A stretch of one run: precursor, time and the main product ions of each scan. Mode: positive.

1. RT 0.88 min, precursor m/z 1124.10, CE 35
peak_mz,intensity
697.711,100

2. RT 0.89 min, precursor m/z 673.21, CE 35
peak_mz,intensity
211.556,100

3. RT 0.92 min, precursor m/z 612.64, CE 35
peak_mz,intensity
559.613,100

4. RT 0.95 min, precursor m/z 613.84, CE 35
peak_mz,intensity
483.768,100
590.664,71

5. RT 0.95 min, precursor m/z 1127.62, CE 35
peak_mz,intensity
770.254,100

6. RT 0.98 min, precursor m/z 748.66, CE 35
peak_mz,intensity
306.822,100
712.340,75

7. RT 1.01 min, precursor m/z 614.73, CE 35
peak_mz,intensity
169.846,100

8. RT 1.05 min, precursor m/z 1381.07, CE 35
peak_mz,intensity
891.071,100

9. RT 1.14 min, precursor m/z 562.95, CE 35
peak_mz,intensity
190.380,100

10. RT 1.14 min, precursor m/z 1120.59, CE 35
peak_mz,intensity
866.159,100
476.136,62
1010.384,30

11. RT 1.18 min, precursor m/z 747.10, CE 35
peak_mz,intensity
531.767,100

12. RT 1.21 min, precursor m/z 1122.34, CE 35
peak_mz,intensity
406.449,100
1047.708,50
723.522,42
463.549,35
942.491,33

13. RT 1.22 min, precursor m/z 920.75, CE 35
peak_mz,intensity
712.942,100
838.922,71

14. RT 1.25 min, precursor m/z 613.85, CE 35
peak_mz,intensity
520.727,100
380.899,92

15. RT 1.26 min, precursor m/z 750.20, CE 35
peak_mz,intensity
569.292,100
611.404,81

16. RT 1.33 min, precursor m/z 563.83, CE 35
peak_mz,intensity
234.750,100
525.938,31

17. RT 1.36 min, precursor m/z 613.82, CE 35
peak_mz,intensity
264.002,100
257.663,56
423.142,43

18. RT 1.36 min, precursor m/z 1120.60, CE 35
peak_mz,intensity
554.639,100
843.872,53
544.475,45
656.832,18

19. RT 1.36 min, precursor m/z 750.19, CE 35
peak_mz,intensity
462.490,100

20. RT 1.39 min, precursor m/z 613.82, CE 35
peak_mz,intensity
178.282,100
340.587,49

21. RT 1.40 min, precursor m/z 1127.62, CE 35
peak_mz,intensity
1036.052,100
380.241,34
804.188,27

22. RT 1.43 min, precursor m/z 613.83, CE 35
peak_mz,intensity
229.869,100

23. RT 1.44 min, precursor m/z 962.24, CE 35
peak_mz,intensity
520.164,100
608.594,69
345.575,35

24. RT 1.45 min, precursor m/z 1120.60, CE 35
peak_mz,intensity
1009.061,100
413.775,34
1069.199,24

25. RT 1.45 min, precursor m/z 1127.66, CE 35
peak_mz,intensity
687.155,100
583.553,28
525.412,25

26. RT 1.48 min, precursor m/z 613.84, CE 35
peak_mz,intensity
369.466,100

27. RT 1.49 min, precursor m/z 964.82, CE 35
peak_mz,intensity
827.059,100
357.362,19
748.940,16

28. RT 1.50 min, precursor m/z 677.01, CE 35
peak_mz,intensity
302.009,100

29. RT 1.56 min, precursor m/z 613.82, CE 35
peak_mz,intensity
361.638,100
489.144,24

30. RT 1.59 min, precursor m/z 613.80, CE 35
peak_mz,intensity
289.670,100

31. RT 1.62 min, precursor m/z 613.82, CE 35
peak_mz,intensity
494.773,100
437.708,90

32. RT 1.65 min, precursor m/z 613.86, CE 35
peak_mz,intensity
413.289,100

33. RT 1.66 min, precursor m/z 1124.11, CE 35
peak_mz,intensity
426.315,100

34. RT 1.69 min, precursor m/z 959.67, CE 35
peak_mz,intensity
423.718,100
953.116,37

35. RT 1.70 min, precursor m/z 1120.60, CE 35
peak_mz,intensity
376.778,100

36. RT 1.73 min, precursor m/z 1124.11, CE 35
peak_mz,intensity
701.875,100
752.838,23

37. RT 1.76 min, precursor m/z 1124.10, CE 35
peak_mz,intensity
420.225,100
808.568,26

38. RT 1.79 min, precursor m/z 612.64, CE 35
peak_mz,intensity
334.291,100
361.585,20
478.077,18

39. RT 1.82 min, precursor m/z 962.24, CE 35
peak_mz,intensity
514.885,100

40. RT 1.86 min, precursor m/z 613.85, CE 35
peak_mz,intensity
305.231,100

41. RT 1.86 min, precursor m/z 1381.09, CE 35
peak_mz,intensity
1114.538,100
1088.638,72
862.182,71

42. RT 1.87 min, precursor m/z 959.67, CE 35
peak_mz,intensity
721.474,100
361.931,63

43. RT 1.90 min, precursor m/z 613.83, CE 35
peak_mz,intensity
337.098,100
202.867,55

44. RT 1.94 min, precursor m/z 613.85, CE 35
peak_mz,intensity
251.310,100

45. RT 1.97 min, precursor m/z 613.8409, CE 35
peak_mz,intensity
506.982,100

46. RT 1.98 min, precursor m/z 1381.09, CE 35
peak_mz,intensity
454.879,100
387.377,62

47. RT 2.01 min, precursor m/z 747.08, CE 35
peak_mz,intensity
514.702,100
284.815,21

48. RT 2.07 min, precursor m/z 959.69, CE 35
peak_mz,intensity
832.561,100
349.714,44

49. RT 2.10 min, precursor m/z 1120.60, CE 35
peak_mz,intensity
1021.854,100
848.415,26

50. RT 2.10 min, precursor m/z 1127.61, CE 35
peak_mz,intensity
781.725,100

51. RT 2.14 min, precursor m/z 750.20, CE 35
peak_mz,intensity
356.591,100

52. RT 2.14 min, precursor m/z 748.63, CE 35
peak_mz,intensity
713.962,100

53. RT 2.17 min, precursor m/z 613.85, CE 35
peak_mz,intensity
181.072,100

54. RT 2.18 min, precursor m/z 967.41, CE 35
peak_mz,intensity
385.596,100

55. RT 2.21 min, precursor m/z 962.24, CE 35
peak_mz,intensity
596.989,100

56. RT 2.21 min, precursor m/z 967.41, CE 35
peak_mz,intensity
546.331,100
741.402,89

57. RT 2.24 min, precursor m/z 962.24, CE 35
peak_mz,intensity
284.115,100
935.329,27

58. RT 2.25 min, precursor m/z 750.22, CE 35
peak_mz,intensity
423.965,100

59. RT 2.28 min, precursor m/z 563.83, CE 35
peak_mz,intensity
322.408,100
466.403,70

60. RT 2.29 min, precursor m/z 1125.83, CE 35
peak_mz,intensity
913.761,100
1021.455,98
788.787,86

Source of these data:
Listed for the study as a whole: food metagenome, blank sample
MS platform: LTQ-FT (Thermo Fisher Scientific)
This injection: food: Tofu; organism: food metagenome
Data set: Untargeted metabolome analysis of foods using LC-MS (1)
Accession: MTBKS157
